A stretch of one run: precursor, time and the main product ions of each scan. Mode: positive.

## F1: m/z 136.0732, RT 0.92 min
strong (>30%): 91.0542 107.0853 79.0543 109.0648 55.9348 93.0700 90.9477 95.0856 81.0704 67.0547 56.9653 114.9942 127.9777 87.9207 103.9749
medium (5-30%): 54.9036

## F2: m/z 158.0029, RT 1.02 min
strong (>30%): 125.0026 106.9920 97.0077
medium (5-30%): 128.9506 55.9349 135.9455 115.0464 78.9974 146.9609 98.9753 84.9599 90.9765
weak (<5%): 112.0753 56.8960

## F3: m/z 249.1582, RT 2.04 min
strong (>30%): 249.1578
medium (5-30%): 124.0870 125.0907 61.0367 62.0113

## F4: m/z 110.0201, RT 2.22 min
strong (>30%): 87.0042
medium (5-30%): 77.9990 96.0094 88.0043
weak (<5%): 72.9374 90.9478 86.0065 97.0096

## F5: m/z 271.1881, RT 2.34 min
strong (>30%): 271.1881 254.2479
medium (5-30%): 100.0757
weak (<5%): 86.0602 116.9893

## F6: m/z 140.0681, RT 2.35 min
strong (>30%): 116.9719 140.0682 74.0967
medium (5-30%): 57.9353 98.9614 113.9637 72.9374 114.0887 56.9427
weak (<5%): 131.9743 56.9654 98.9843 118.9673 90.9480

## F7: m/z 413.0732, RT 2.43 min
strong (>30%): 413.0730
medium (5-30%): 401.3789 391.0523 391.1022 117.9739 101.1248

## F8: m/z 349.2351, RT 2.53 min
strong (>30%): 349.2353
medium (5-30%): 179.1435 119.0062 131.1235 268.1447 208.9771 263.1186 63.0235

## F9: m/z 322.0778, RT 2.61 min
strong (>30%): 299.0616
medium (5-30%): 283.0301 300.0610 281.0500
weak (<5%): 266.9996 110.9887

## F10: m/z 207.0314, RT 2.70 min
strong (>30%): 115.9642
medium (5-30%): 136.1567 72.6613 89.7823 61.4784 53.9986 54.2910 62.2319 65.3712

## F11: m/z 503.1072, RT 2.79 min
strong (>30%): 299.0616 167.0552
medium (5-30%): 149.0448 91.0574 281.0499 73.0470 239.0950 344.9767 415.0338 300.0627 68.0314 216.2120 129.9829

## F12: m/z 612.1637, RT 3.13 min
strong (>30%): 299.0616 223.0646 355.0695 225.0435
medium (5-30%): 91.0575 285.0095 281.0501 297.0852 73.0471 574.5987 533.1273 356.0784 283.0302 206.9939

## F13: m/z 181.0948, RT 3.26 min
strong (>30%): 116.9720 181.0950
medium (5-30%): 139.9881 98.9614 130.0768 76.0801

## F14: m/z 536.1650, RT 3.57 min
strong (>30%): 299.0617 167.0554
medium (5-30%): 91.0574 149.0449 281.0510 344.9768 73.0471 300.0618 239.0951 415.0370 359.0287 225.0428 283.0311 223.0640
weak (<5%): 221.0852 282.0509

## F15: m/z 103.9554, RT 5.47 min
strong (>30%): 62.9295
medium (5-30%): 60.0813

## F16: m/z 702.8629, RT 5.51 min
strong (>30%): 226.9516 90.9767 158.9643
medium (5-30%): 362.9267 258.0988 216.0396 71.8930 54.8930

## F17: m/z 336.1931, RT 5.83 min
strong (>30%): 64.9778 336.1928
medium (5-30%): 200.9521
weak (<5%): 107.0608 90.9766 213.1131 230.1402 255.1345 148.0866 124.0862

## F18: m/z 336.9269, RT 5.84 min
strong (>30%): 64.9778
medium (5-30%): 200.9522
weak (<5%): 90.9769 107.0602 230.1405 213.1134 124.0870

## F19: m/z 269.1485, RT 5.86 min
strong (>30%): 269.1489
medium (5-30%): 228.1223 64.9778 146.0692 242.8993

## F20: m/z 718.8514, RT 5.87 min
strong (>30%): 174.9531 200.9525 64.9778
medium (5-30%): 310.9283 242.9412 378.9151 90.9767 226.9527 232.8455 213.1266 541.3237 199.8035 338.2645 341.7097 181.9924 52.9372

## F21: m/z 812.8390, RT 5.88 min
strong (>30%): 200.9523 64.9778
medium (5-30%): 336.9263 158.9642 90.9770 444.3540 261.2190 386.8850
weak (<5%): 750.5993 722.4338 567.6976 217.0046 77.9136 357.8230 542.3459 500.3062 164.8028

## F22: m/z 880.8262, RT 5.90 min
strong (>30%): 200.9523 64.9778
medium (5-30%): 336.9270 90.9769 226.9518 158.9636 874.7848 542.8306 136.1501 172.9301 67.0025 140.1451 103.0105 392.9513
weak (<5%): 61.9572

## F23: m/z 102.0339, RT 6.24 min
strong (>30%): 56.9653 79.0181
medium (5-30%): 88.0232 70.0129 59.9308 61.9282 84.9598 60.9583
weak (<5%): 74.0603 85.0284 60.9385 60.0449 59.0608 97.0076 60.9310 60.0813 77.9410 99.0060

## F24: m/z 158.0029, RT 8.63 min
strong (>30%): 125.0026 97.0076 106.9920
medium (5-30%): 128.9506 55.9349 140.1074 78.9971 98.9756 115.9640 84.9600 135.9449 67.9724 68.8919

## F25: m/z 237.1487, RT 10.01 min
strong (>30%): 237.1488
medium (5-30%): 219.0957 164.0401 82.9714 121.9246 151.1499 54.0775

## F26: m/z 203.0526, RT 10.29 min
strong (>30%): 111.9683 129.9791 203.0487
medium (5-30%): 96.0448 70.9423 107.0999

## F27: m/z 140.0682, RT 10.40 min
strong (>30%): 116.9719 140.0682 74.0967
medium (5-30%): 57.9353 113.9636 72.9374 98.9613 114.0892 56.9427
weak (<5%): 56.9653 131.9744 90.9476 98.9841 118.9675 111.9681

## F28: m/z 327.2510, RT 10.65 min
strong (>30%): 327.2509
medium (5-30%): 95.0160 71.0860 157.8433
weak (<5%): 55.0230 56.9493

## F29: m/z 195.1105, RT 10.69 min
strong (>30%): 113.9636 131.9746 135.0436
medium (5-30%): 72.9374 195.1102 58.0657 188.9833 130.0660 69.0890

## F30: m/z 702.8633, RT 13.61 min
strong (>30%): 226.9521 90.9766 158.9640
medium (5-30%): 362.9269 289.2414 210.0212

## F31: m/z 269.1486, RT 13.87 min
strong (>30%): 269.1489
medium (5-30%): 228.1221 64.9778 146.0684

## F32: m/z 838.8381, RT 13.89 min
strong (>30%): 226.9516 158.9642 90.9767
medium (5-30%): 362.9256 430.9144 226.9295 413.8869
weak (<5%): 223.9005 204.1154 61.0860 126.1357 78.0005 76.0204

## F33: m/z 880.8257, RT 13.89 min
strong (>30%): 200.9524 64.9778
medium (5-30%): 336.9272 404.9187 90.9767 445.4538 281.1017 158.9644 226.9513
weak (<5%): 100.0330

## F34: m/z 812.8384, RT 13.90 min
strong (>30%): 200.9522 64.9778
medium (5-30%): 336.9292 226.9512 90.9766 158.9636 404.9147 787.4831 472.9055 145.8193 295.7303
weak (<5%): 84.8953 58.9206

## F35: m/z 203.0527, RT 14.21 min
strong (>30%): 111.9684 129.9790 203.0499
medium (5-30%): 152.9949 112.9668 70.9421
weak (<5%): 126.0554 84.9598 87.0476 69.9058 89.9640 58.0224 67.9184

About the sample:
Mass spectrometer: Q Exactive
Sample: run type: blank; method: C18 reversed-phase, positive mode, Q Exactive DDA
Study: Earth Microbiome Project - EMP500 - Metabolomics v2 - Q-Exactive
